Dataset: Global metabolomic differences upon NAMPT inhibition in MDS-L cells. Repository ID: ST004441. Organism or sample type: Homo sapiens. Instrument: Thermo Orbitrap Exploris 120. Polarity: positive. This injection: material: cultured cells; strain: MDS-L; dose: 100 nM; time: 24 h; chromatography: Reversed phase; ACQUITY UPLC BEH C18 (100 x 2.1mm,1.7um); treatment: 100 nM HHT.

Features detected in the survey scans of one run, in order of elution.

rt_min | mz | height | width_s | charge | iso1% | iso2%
3.99 | 127.979 | 2.0e5 | 4 | - | - | -
3.99 | 92.504 | 1.6e5 | 7 | - | - | -
3.99 | 211.941 | 1.6e5 | 21 | - | - | -
3.99 | 137.964 | 1.0e5 | 6 | - | - | -
3.99 | 289.889 | 8.7e4 | 9 | - | - | -
3.99 | 320.884 | 7.7e4 | 3 | - | - | -
4.00 | 97.969 | 2.2e5 | 11 | - | - | -
4.00 | 714.727 | 1.8e5 | 3 | - | - | -
4.00 | 247.943 | 1.7e5 | 8 | - | - | -
4.00 | 83.536 | 1.5e5 | 10 | - | - | -
4.00 | 132.975 | 1.3e5 | 9 | - | - | -
4.00 | 119.957 | 1.0e5 | 2 | - | - | -
4.00 | 145.986 | 2.1e5 | 8 | - | - | -
4.00 | 247.468 | 1.8e5 | 12 | - | - | -
4.00 | 169.006 | 1.7e5 | 10 | - | - | -
4.00 | 123.964 | 1.3e5 | 5 | - | - | -
4.00 | 154.486 | 1.0e5 | 4 | - | - | -
4.01 | 138.480 | 4.9e5 | 14 | - | - | -
4.01 | 142.959 | 3.2e5 | 16 | - | - | -
4.01 | 271.917 | 2.0e5 | 10 | - | - | -
4.01 | 286.892 | 1.9e5 | 4 | - | - | -
4.01 | 359.819 | 1.4e5 | 12 | - | - | -
4.01 | 260.895 | 9.9e4 | 2 | - | - | -
4.01 | 111.023 | 3.7e5 | 3 | - | - | -
4.01 | 107.518 | 3.2e5 | 9 | - | - | -
4.01 | 119.515 | 2.0e5 | 8 | - | - | -
4.01 | 113.029 | 1.8e5 | 2 | - | - | -
4.01 | 83.038 | 1.5e5 | 5 | - | - | -
4.01 | 78.999 | 1.4e5 | 4 | - | - | -
4.01 | 119.026 | 1.1e5 | 4 | - | - | -
4.01 | 153.998 | 7.7e4 | 2 | - | - | -
4.01 | 119.029 | 4.2e5 | 2 | - | - | -
4.01 | 129.979 | 2.8e5 | 19 | - | - | -
4.01 | 95.044 | 1.5e5 | 3 | - | - | -
4.01 | 160.973 | 1.4e5 | 12 | - | - | -
4.02 | 72.937 | 1.6e5 | 5 | - | - | -
4.02 | 111.530 | 1.6e5 | 8 | - | - | -
4.02 | 126.987 | 1.6e5 | 7 | - | - | -
4.02 | 326.920 | 1.5e5 | 8 | - | - | -
4.02 | 354.932 | 1.4e5 | 8 | - | - | -
4.02 | 196.997 | 1.2e5 | 11 | - | - | -
4.02 | 94.547 | 1.1e5 | 8 | - | - | -
4.02 | 103.956 | 1.1e5 | 5 | - | - | -
4.02 | 290.913 | 1.1e5 | 7 | - | - | -
4.02 | 124.978 | 9.7e4 | 3 | - | - | -
4.02 | 142.962 | 4.7e5 | 15 | - | - | -
4.02 | 181.996 | 3.0e5 | 4 | - | - | -
4.02 | 67.996 | 1.5e5 | 8 | - | - | -
4.02 | 456.168 | 1.4e5 | 12 | - | - | -
4.02 | 249.957 | 1.4e5 | 2 | - | - | -
4.02 | 69.494 | 1.2e5 | 3 | - | - | -
4.02 | 153.959 | 9.9e4 | 2 | - | - | -
4.02 | 109.515 | 9.5e4 | 3 | - | - | -
4.02 | 68.495 | 8.9e4 | 3 | - | - | -
4.02 | 165.994 | 8.9e4 | 18 | - | - | -
4.03 | 101.012 | 2.2e5 | 11 | - | - | -
4.03 | 131.035 | 1.6e5 | 3 | - | - | -
4.03 | 201.991 | 1.2e5 | 11 | - | - | -
4.03 | 193.504 | 1.2e5 | 6 | - | - | -
4.03 | 249.593 | 9.7e4 | 4 | - | - | -
4.03 | 169.002 | 9.6e4 | 7 | - | - | -
4.03 | 432.026 | 8.7e4 | 5 | - | - | -
4.03 | 420.788 | 8.0e4 | 8 | - | - | -
4.03 | 148.018 | 6.8e4 | 4 | - | - | -
4.03 | 183.021 | 2.9e5 | 13 | - | - | -
4.03 | 157.974 | 2.6e5 | 15 | - | - | -
4.03 | 141.995 | 2.3e5 | 19 | - | - | -
4.03 | 197.001 | 1.3e5 | 11 | - | - | -
4.03 | 177.981 | 1.3e5 | 6 | - | - | -
4.03 | 227.944 | 1.0e5 | 4 | - | - | -
4.03 | 158.972 | 9.7e4 | 8 | - | - | -
4.03 | 318.792 | 9.6e4 | 5 | - | - | -
4.03 | 187.126 | 9.0e4 | 5 | - | - | -
4.03 | 147.984 | 8.2e4 | 4 | - | - | -
4.03 | 318.908 | 6.2e4 | 4 | - | - | -
4.04 | 305.899 | 4.3e5 | 18 | - | - | -
4.04 | 102.009 | 1.7e5 | 2 | - | - | -
4.04 | 313.929 | 1.3e5 | 9 | - | - | -
4.04 | 120.526 | 1.1e5 | 9 | - | - | -
4.04 | 131.023 | 9.8e4 | 3 | - | - | -
4.04 | 214.004 | 8.7e4 | 4 | - | - | -
4.04 | 193.930 | 3.8e5 | 28 | - | - | -
4.04 | 163.984 | 2.1e5 | 4 | - | - | -
4.04 | 96.011 | 1.6e5 | 2 | - | - | -
4.04 | 78.499 | 9.0e4 | 2 | - | - | -
4.04 | 115.522 | 7.1e4 | 2 | - | - | -
4.04 | 110.049 | 7.0e4 | 1 | - | - | -
4.05 | 125.536 | 2.2e5 | 6 | - | - | -
4.05 | 155.975 | 1.6e5 | 23 | - | - | -
4.05 | 188.458 | 1.6e5 | 6 | - | - | -
4.05 | 154.979 | 1.5e5 | 2 | - | - | -
4.05 | 114.022 | 1.3e5 | 1 | - | - | -
4.05 | 100.932 | 1.2e5 | 6 | - | - | -
4.05 | 288.891 | 1.1e5 | 9 | - | - | -
4.05 | 117.982 | 9.6e4 | 3 | - | - | -
4.05 | 176.950 | 9.1e4 | 2 | - | - | -
4.05 | 149.940 | 8.7e4 | 11 | - | - | -
4.05 | 173.960 | 5.8e4 | 3 | - | - | -
4.05 | 145.990 | 5.7e4 | 2 | - | - | -
4.05 | 224.465 | 1.2e5 | 12 | - | - | -
